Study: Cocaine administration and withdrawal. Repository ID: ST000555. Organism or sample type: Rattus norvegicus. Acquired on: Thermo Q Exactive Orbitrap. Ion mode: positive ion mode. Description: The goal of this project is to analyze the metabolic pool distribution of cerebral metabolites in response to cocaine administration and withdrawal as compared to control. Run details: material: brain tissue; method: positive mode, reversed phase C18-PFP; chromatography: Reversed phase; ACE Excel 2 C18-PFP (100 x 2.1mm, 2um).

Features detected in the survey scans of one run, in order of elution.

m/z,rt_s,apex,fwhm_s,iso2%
602.8,38,3.0e4,5,-
552.6,38,1.1e5,2,-
280.9,38,1.1e5,2,-
989.3,38,8.7e4,2,-
808.5,38,8.5e4,2,-
875.7,38,8.3e4,2,-
84.2,38,8.0e4,3,-
745.7,38,8.0e4,3,-
795.8,38,7.7e4,2,-
986.7,38,7.7e4,3,-
852.0,38,7.6e4,2,-
890.1,38,7.5e4,2,-
755.8,38,7.4e4,4,-
760.8,38,7.4e4,2,-
977.8,38,7.1e4,2,-
809.6,38,7.1e4,2,-
866.9,38,7.0e4,3,-
726.7,38,7.0e4,4,-
699.6,38,6.8e4,3,-
896.5,38,6.7e4,2,-
943.8,38,6.6e4,3,-
561.6,38,6.6e4,1,-
850.7,38,6.4e4,3,-
854.0,38,6.4e4,4,-
813.2,38,6.4e4,2,-
902.2,38,6.4e4,2,-
536.7,38,6.4e4,2,-
867.9,38,6.4e4,2,-
973.6,38,6.3e4,3,-
740.6,38,6.2e4,2,-
727.8,38,6.2e4,3,-
762.7,38,6.1e4,3,-
887.8,38,6.1e4,3,-
961.4,38,6.0e4,3,-
956.9,38,6.0e4,3,-
967.9,38,6.0e4,3,-
779.5,38,5.9e4,2,-
840.7,38,5.8e4,2,-
992.7,38,5.8e4,3,-
817.6,38,5.8e4,3,-
908.4,38,5.8e4,3,-
936.6,38,5.6e4,4,-
803.8,38,5.6e4,4,-
464.0,38,5.6e4,2,-
951.7,38,5.6e4,3,-
804.8,38,5.6e4,2,-
918.5,38,5.6e4,3,-
927.8,38,5.4e4,2,-
697.1,38,5.4e4,3,-
972.6,38,5.4e4,3,-
895.0,38,5.3e4,2,-
971.0,38,5.3e4,3,-
864.7,38,5.3e4,2,-
645.1,38,5.3e4,4,-
712.7,38,5.2e4,2,-
904.7,38,5.2e4,3,-
769.8,38,5.2e4,2,-
834.6,38,5.2e4,3,-
685.3,38,5.2e4,3,-
912.9,38,5.2e4,3,-
970.1,38,5.2e4,3,-
652.0,38,5.1e4,2,-
218.1,38,5.0e4,2,-
548.9,38,5.0e4,2,-
629.7,38,5.0e4,3,-
774.3,38,4.9e4,2,-
843.6,38,4.9e4,3,-
572.0,38,4.9e4,2,-
819.5,38,4.8e4,3,-
793.7,38,4.8e4,3,-
948.3,38,4.8e4,2,-
907.5,38,4.8e4,5,-
770.8,38,4.7e4,2,-
860.9,38,4.7e4,4,-
560.8,38,4.7e4,4,-
940.6,38,4.7e4,4,-
785.8,38,4.6e4,2,-
858.4,38,4.6e4,3,-
680.2,38,4.6e4,4,-
827.4,38,4.6e4,3,-
871.6,38,4.6e4,4,-
586.5,38,4.5e4,5,-
628.8,38,4.5e4,4,-
638.8,38,4.5e4,2,-
839.4,38,4.5e4,2,-
738.0,38,4.5e4,2,-
713.7,38,4.4e4,3,-
996.5,38,4.4e4,2,-
625.8,38,4.4e4,5,-
698.2,38,4.3e4,3,-
917.5,38,4.3e4,2,-
735.9,38,4.3e4,3,-
516.9,38,4.2e4,3,-
783.4,38,4.2e4,4,-
750.2,38,4.2e4,3,-
995.5,38,4.2e4,3,-
654.2,38,4.1e4,3,-
826.5,38,4.1e4,2,-
432.0,38,4.1e4,2,-
656.5,38,4.1e4,3,-
